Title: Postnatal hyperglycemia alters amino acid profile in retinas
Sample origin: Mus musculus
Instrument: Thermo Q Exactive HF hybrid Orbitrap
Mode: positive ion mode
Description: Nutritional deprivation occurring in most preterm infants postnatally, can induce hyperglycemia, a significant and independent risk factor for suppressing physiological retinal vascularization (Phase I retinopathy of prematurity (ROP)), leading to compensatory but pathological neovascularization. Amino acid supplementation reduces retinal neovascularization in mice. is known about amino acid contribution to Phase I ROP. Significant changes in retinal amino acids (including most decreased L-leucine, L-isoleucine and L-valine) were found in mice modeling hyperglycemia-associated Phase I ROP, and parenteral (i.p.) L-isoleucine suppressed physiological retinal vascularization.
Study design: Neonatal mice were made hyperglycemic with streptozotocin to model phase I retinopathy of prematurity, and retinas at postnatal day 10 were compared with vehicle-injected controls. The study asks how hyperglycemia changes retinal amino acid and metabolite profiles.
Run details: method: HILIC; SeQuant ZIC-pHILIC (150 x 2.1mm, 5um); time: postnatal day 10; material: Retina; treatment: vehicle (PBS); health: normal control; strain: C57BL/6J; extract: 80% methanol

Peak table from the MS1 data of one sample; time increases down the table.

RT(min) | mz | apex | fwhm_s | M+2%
9.76 | 162.6807 | 2.2e5 | 11 | -
9.76 | 371.1128 | 1.2e5 | 16 | -
9.76 | 904.7707 | 1.0e5 | 14 | -
9.76 | 168.9458 | 9.3e4 | 13 | -
9.76 | 279.2513 | 9.3e4 | 12 | -
9.76 | 87.0447 | 9.0e4 | 9 | -
9.76 | 461.6216 | 8.4e4 | 20 | -
9.76 | 353.4251 | 7.8e4 | 20 | -
9.76 | 115.4036 | 7.3e4 | 18 | -
9.76 | 78.2675 | 4.8e4 | 12 | -
9.78 | 596.0769 | 1.5e5 | 15 | -
9.78 | 148.0967 | 1.5e5 | 24 | -
9.78 | 353.4287 | 8.3e4 | 16 | -
9.78 | 186.9358 | 8.2e4 | 18 | -
9.78 | 226.1924 | 8.1e4 | 16 | -
9.78 | 133.8409 | 7.9e4 | 18 | -
9.78 | 115.4046 | 6.0e4 | 7 | -
9.78 | 69.8131 | 4.9e4 | 7 | -
9.80 | 176.0916 | 1.5e5 | 11 | -
9.80 | 279.1185 | 9.2e4 | 9 | -
9.80 | 628.3177 | 7.9e4 | 12 | -
9.80 | 332.0748 | 6.6e4 | 16 | -
9.80 | 306.0802 | 6.0e4 | 7 | -
9.80 | 246.1445 | 6.0e4 | 8 | -
9.83 | 146.1497 | 3.4e5 | 9 | -
9.83 | 291.0212 | 1.9e5 | 13 | -
9.83 | 235.9127 | 9.4e4 | 20 | -
9.83 | 147.1147 | 8.0e4 | 16 | -
9.85 | 203.1023 | 2.9e5 | 15 | -
9.85 | 220.0636 | 1.3e5 | 23 | -
9.85 | 346.0544 | 7.4e4 | 12 | -
9.85 | 244.0788 | 6.6e4 | 17 | -
9.85 | 247.1283 | 5.3e4 | 9 | -
9.85 | 276.1439 | 4.3e4 | 7 | -
9.87 | 146.0859 | 2.6e5 | 7 | -
9.87 | 144.1020 | 2.1e5 | 15 | -
9.87 | 233.9145 | 9.2e4 | 13 | -
9.87 | 123.0555 | 5.3e4 | 55 | -
9.89 | 259.0922 | 3.1e5 | 13 | -
9.89 | 407.1106 | 3.0e5 | 15 | -
